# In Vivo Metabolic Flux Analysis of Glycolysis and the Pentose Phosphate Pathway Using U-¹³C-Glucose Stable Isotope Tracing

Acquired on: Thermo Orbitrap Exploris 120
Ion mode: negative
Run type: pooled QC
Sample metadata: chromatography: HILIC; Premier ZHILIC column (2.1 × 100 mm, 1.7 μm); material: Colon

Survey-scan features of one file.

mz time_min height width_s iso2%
523.0680 3.88 7.3e5 1 -
605.0711 3.88 5.5e5 1 -
376.0714 3.88 1.8e6 2 -
786.0869 3.88 1.7e6 1 -
908.0706 3.88 1.5e6 1 -
862.0346 3.88 1.4e6 2 -
868.0897 3.88 9.4e5 1 -
294.0683 3.88 9.4e5 2 -
944.0370 3.89 6.6e5 2 -
116.9723 3.89 2.6e5 1 -
403.0000 3.89 7.3e5 2 -
362.9818 3.89 5.2e5 5 -
373.0104 3.90 1.1e6 5 -
973.0279 3.90 6.7e5 5 -
977.0211 3.90 5.2e5 2 -
800.0492 3.90 4.7e5 1 -
492.9903 3.90 4.6e5 2 -
341.1089 3.90 4.2e5 1 -
137.7588 3.90 2.5e5 1 -
88.5607 3.90 2.0e6 4 -
537.0167 3.90 1.3e6 4 -
97.6723 3.90 1.1e6 4 -
116.9725 3.90 5.6e5 5 -
280.9786 3.90 5.2e5 5 -
88.6722 3.90 4.6e5 4 -
480.9849 3.90 4.6e5 1 -
96.7571 3.90 4.2e5 4 -
82.0030 3.90 2.2e5 2 -
70.4491 3.91 1.2e6 3 -
79.5607 3.91 9.8e5 4 -
76.2561 3.91 4.5e5 4 -
158.2599 3.91 2.8e5 4 -
235.9737 3.91 2.6e5 4 -
619.0195 3.91 1.4e6 3 -
701.0224 3.91 1.1e6 4 -
920.0455 3.91 8.8e5 4 -
932.0272 3.91 8.7e5 4 -
106.7838 3.91 7.6e5 4 -
124.0016 3.91 5.6e5 4 -
650.0128 3.91 5.2e5 5 -
1043.5516 3.92 7.0e5 4 -
606.9386 3.92 5.6e5 2 -
740.0030 3.92 4.2e5 8 -
986.0117 3.92 6.9e5 6 -
209.0043 3.92 5.5e5 3 -
388.0211 3.92 4.5e5 5 -
690.9936 3.92 4.4e5 6 -
117.2580 3.92 3.3e5 4 -
178.7611 3.92 2.6e5 2 -
1002.5501 3.92 1.5e6 4 -
127.0013 3.92 1.2e6 3 -
718.0462 3.92 1.0e6 4 -
822.0059 3.92 7.0e5 5 -
509.0216 3.92 6.2e5 7 -
526.9875 3.92 5.9e5 3 -
783.0255 3.92 4.5e5 4 -
732.0157 3.92 4.2e5 7 -
814.0186 3.92 4.0e5 3 -
961.5493 3.93 1.2e6 3 -
574.9935 3.93 9.1e5 8 -
920.5478 3.93 8.4e5 2 -
447.0665 3.93 6.9e5 3 -
455.0135 3.93 6.8e5 5 -
973.5288 3.93 6.7e5 2 -
891.0246 3.93 6.6e5 3 -
856.0781 3.93 1.2e6 4 -
611.0727 3.93 9.9e5 2 -
775.0787 3.93 5.8e5 5 -
882.0525 3.93 2.9e5 5 -
291.0074 3.94 1.1e6 7 -
990.0218 3.94 4.4e5 2 -
120.0316 3.94 3.1e5 3 -
282.0571 3.94 1.9e6 5 -
903.0056 3.94 1.8e6 6 -
1014.5303 3.94 3.9e5 4 -
554.0068 3.94 2.4e5 4 -
74.0247 3.95 1.9e6 4 -
985.0082 3.95 1.9e6 6 -
485.0032 3.95 8.8e5 8 -
341.1088 3.95 5.5e5 6 -
932.5277 3.95 4.8e5 4 -
977.0210 3.95 4.6e5 3 -
608.9906 3.95 3.8e5 2 -
949.0202 3.95 3.7e5 1 -
88.0404 3.95 1.9e6 2 -
731.0122 3.95 1.6e6 7 -
813.0152 3.95 1.3e6 7 -
1014.0292 3.95 8.1e5 5 -
895.0179 3.95 6.7e5 7 -
938.0814 3.95 5.7e5 5 -
252.0660 3.95 5.6e5 2 -
365.0635 3.95 4.7e5 4 -
196.9943 3.95 3.0e5 2 -
656.9964 3.96 1.6e6 8 -
821.0027 3.96 1.9e6 7 -
265.0476 3.96 6.5e5 5 -
904.0087 3.96 5.4e5 7 -
345.0154 3.96 4.1e5 8 -
116.0717 3.96 2.0e5 7 -
70.3376 3.97 1.8e6 2 -
738.9996 3.97 1.8e6 6 -
944.0066 3.97 3.4e5 2 -
320.9970 3.97 2.5e5 4 -
567.0063 3.97 1.9e6 8 -
378.1040 3.97 4.4e5 2 -
657.9999 3.97 3.0e5 4 -
780.0014 3.97 2.6e5 3 -
832.9833 3.97 2.8e5 2 -
914.9856 3.97 2.3e5 2 -
873.9849 3.98 3.0e5 2 -
791.9816 3.98 2.3e5 2 -
245.0431 3.98 2.0e5 3 -
626.0431 3.98 1.9e5 4 -
836.9763 3.98 3.4e5 3 -
88.0404 3.99 1.7e6 1 -
112.0516 3.99 7.6e5 2 -
410.9873 3.99 5.2e5 9 -
472.0036 3.99 3.0e5 3 -
918.9793 3.99 2.5e5 4 -
790.0495 3.99 2.0e5 2 -
143.9914 3.99 7.2e5 6 -
1008.9697 3.99 2.7e5 3 -
307.9976 3.99 2.5e5 4 -
754.9736 4.00 3.7e5 4 -
636.0095 4.00 2.0e5 3 -
203.0866 4.00 7.3e5 1 -
74.0247 4.01 1.3e6 4 -
190.0155 4.01 1.1e6 1 -
135.0299 4.01 8.7e5 1 -
141.0140 4.01 2.7e5 1 -
764.0370 4.01 2.6e5 3 -
518.0279 4.01 7.5e5 2 -
600.0309 4.01 5.5e5 3 -
682.0339 4.01 4.2e5 3 -
209.1547 4.01 2.5e5 3 -
436.0247 4.01 6.8e5 3 -
354.0216 4.01 6.7e5 3 -
85.0043 4.01 5.5e5 6 -
546.2530 4.01 5.2e5 3 -
119.0170 4.02 9.3e5 4 -
272.0187 4.02 3.7e5 3 -
172.9579 4.02 3.4e5 2 -
208.1190 4.02 2.9e5 4 -
145.9655 4.02 2.6e5 2 -
298.1296 4.02 2.0e5 8 -
222.0302 4.02 2.0e5 2 -
190.0156 4.02 2.0e6 2 -
221.0307 4.02 1.7e6 3 -
203.0286 4.02 1.5e6 5 -
142.0203 4.02 1.0e6 2 -
787.9984 4.02 2.4e5 3 -
179.0561 4.03 1.9e6 3 -
239.0142 4.03 1.5e6 2 9
192.9900 4.03 7.9e5 1 -
85.0295 4.03 2.9e5 4 -
112.9856 4.03 2.8e5 17 -
134.0473 4.03 2.4e5 22 -
116.9286 4.03 3.4e5 2 -
705.9953 4.03 2.4e5 3 -
148.9401 4.03 2.2e5 2 -
239.0772 4.04 8.6e5 2 -
348.0969 4.04 4.3e5 2 -
119.9761 4.04 4.2e5 8 -
196.9943 4.04 3.2e5 9 -
450.1286 4.04 2.6e5 2 -
101.0244 4.04 2.2e5 11 -
89.0244 4.04 1.3e6 4 -
149.0455 4.04 4.8e5 2 -
174.0408 4.05 3.8e5 2 -
175.0247 4.05 2.3e5 2 -
194.9058 4.06 2.1e5 1 -
142.9986 4.06 4.5e5 2 -
89.0244 4.06 1.1e6 1 -
174.0408 4.06 3.4e5 2 -
158.9391 4.07 3.1e5 4 -
672.9706 4.07 3.0e5 11 -
365.1353 4.07 2.4e5 4 -
146.9660 4.08 1.1e6 4 -
241.0929 4.08 4.2e5 6 -
378.1041 4.09 5.3e5 3 -
191.0197 4.09 2.8e5 5 -
142.9986 4.10 1.1e6 2 -
129.0194 4.10 5.8e5 6 -
89.0244 4.10 1.2e6 3 -
158.9391 4.10 3.9e5 2 -
179.0561 4.11 2.0e6 5 -
173.0091 4.11 8.6e5 1 -
220.0075 4.11 6.4e5 10 -
165.0404 4.11 2.4e5 8 -
146.9660 4.11 9.5e5 1 -
75.0088 4.11 6.8e5 7 -
71.0139 4.11 2.2e5 9 -
236.9528 4.11 2.2e5 6 -
118.0510 4.11 1.0e6 3 -
172.9579 4.12 7.0e5 6 -
232.9247 4.12 5.0e5 9 -
154.9474 4.12 1.1e6 14 -
175.0248 4.12 6.3e5 3 -
158.9391 4.12 3.8e5 4 -
117.9287 4.12 2.6e5 4 -
